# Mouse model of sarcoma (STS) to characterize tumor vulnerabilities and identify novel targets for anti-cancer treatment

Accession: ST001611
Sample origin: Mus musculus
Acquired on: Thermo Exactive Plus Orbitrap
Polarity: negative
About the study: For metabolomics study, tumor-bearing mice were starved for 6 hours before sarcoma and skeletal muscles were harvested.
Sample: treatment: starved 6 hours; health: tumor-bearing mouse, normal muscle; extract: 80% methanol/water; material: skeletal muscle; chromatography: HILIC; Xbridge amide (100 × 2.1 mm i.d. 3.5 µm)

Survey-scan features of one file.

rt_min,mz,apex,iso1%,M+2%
1.41,119.017,2.0e5,-,-
1.41,93.035,4.7e4,-,-
1.41,114.056,2.9e4,-,-
1.41,172.958,2.7e4,-,-
1.41,111.009,1.6e4,-,-
1.41,304.229,1.3e4,-,-
1.41,113.024,9.6e3,-,-
1.43,87.045,1.8e5,-,-
1.43,98.949,9.8e4,-,-
1.43,179.038,1.7e4,-,-
1.43,150.002,1.4e4,-,-
1.43,205.160,1.3e4,-,-
1.43,113.061,8.5e3,-,-
1.45,188.986,1.9e5,-,-
1.45,148.953,4.0e4,-,-
1.45,645.328,2.0e4,-,-
1.45,203.002,1.5e4,-,-
1.48,321.044,3.2e5,17,-
1.48,489.277,2.2e5,28,-
1.48,201.022,1.7e5,6,-
1.48,101.061,1.4e5,-,-
1.48,79.956,1.3e5,-,-
1.48,315.137,1.3e5,26,-
1.48,249.077,7.4e4,-,-
1.48,79.955,6.3e4,-,-
1.48,199.007,4.2e4,-,-
1.48,473.283,3.8e4,-,-
1.48,279.164,3.5e4,-,-
1.48,155.987,3.3e4,-,-
1.48,317.122,2.6e4,-,-
1.48,209.085,1.6e4,-,-
1.50,665.393,2.8e5,38,-
1.50,81.298,2.7e5,-,-
1.50,77.794,2.7e5,-,-
1.50,367.232,2.4e5,21,-
1.50,293.180,2.1e5,-,-
1.50,609.331,2.0e5,25,-
1.50,79.956,1.9e5,-,-
1.50,197.026,1.8e5,14,-
1.50,112.052,1.8e5,-,-
1.50,393.172,1.5e5,19,-
1.50,407.188,1.4e5,29,-
1.50,283.111,1.3e5,-,-
1.50,269.122,1.3e5,27,-
1.50,309.174,1.2e5,-,-
1.50,326.167,1.2e5,-,-
1.50,381.247,1.1e5,-,-
1.50,279.034,1.0e5,-,-
1.50,379.156,9.7e4,-,-
1.50,84.802,9.2e4,-,-
1.50,74.290,8.8e4,-,-
1.50,79.517,7.6e4,-,-
1.50,184.019,7.5e4,-,-
1.50,501.314,7.4e4,24,-
1.50,341.180,7.4e4,-,-
1.50,234.064,6.7e4,-,-
1.50,96.960,6.2e4,-,-
1.50,255.088,6.1e4,-,-
1.50,289.091,6.1e4,-,-
1.50,307.195,5.9e4,-,-
1.50,239.073,5.6e4,-,-
1.50,225.058,5.1e4,-,-
1.50,421.203,4.7e4,-,-
1.50,595.314,4.5e4,-,-
1.50,417.211,4.5e4,-,-
1.50,659.343,4.5e4,-,-
1.50,81.548,4.3e4,-,-
1.50,78.044,4.3e4,-,-
1.50,211.042,4.1e4,-,-
1.50,497.167,4.0e4,-,-
1.50,107.050,4.0e4,-,-
1.50,355.195,3.9e4,-,-
1.50,653.304,3.8e4,-,-
1.50,83.022,3.5e4,-,-
1.50,173.991,3.2e4,-,-
1.50,170.003,3.0e4,-,-
1.50,215.010,2.7e4,-,-
1.50,397.227,2.1e4,-,-
1.50,76.011,1.9e4,-,-
1.50,673.361,1.9e4,-,-
1.50,291.106,1.6e4,-,-
1.50,74.541,1.1e4,-,-
1.52,241.072,2.4e5,26,-
1.52,281.122,1.7e5,25,-
1.52,465.305,1.3e5,31,-
1.52,93.035,1.1e5,-,-
1.52,236.096,8.9e4,-,-
1.52,327.164,7.5e4,-,-
1.52,321.153,7.1e4,-,-
1.52,195.015,6.9e4,-,-
1.52,307.138,6.0e4,-,-
1.52,79.957,4.1e4,-,-
1.52,255.106,4.0e4,-,-
1.52,293.122,3.8e4,-,-
1.52,253.089,3.8e4,-,-
1.52,303.106,3.6e4,-,-
1.52,267.106,3.5e4,-,-
1.52,275.075,2.4e4,-,-
1.52,397.198,1.5e4,-,-
1.52,299.132,1.2e4,-,-
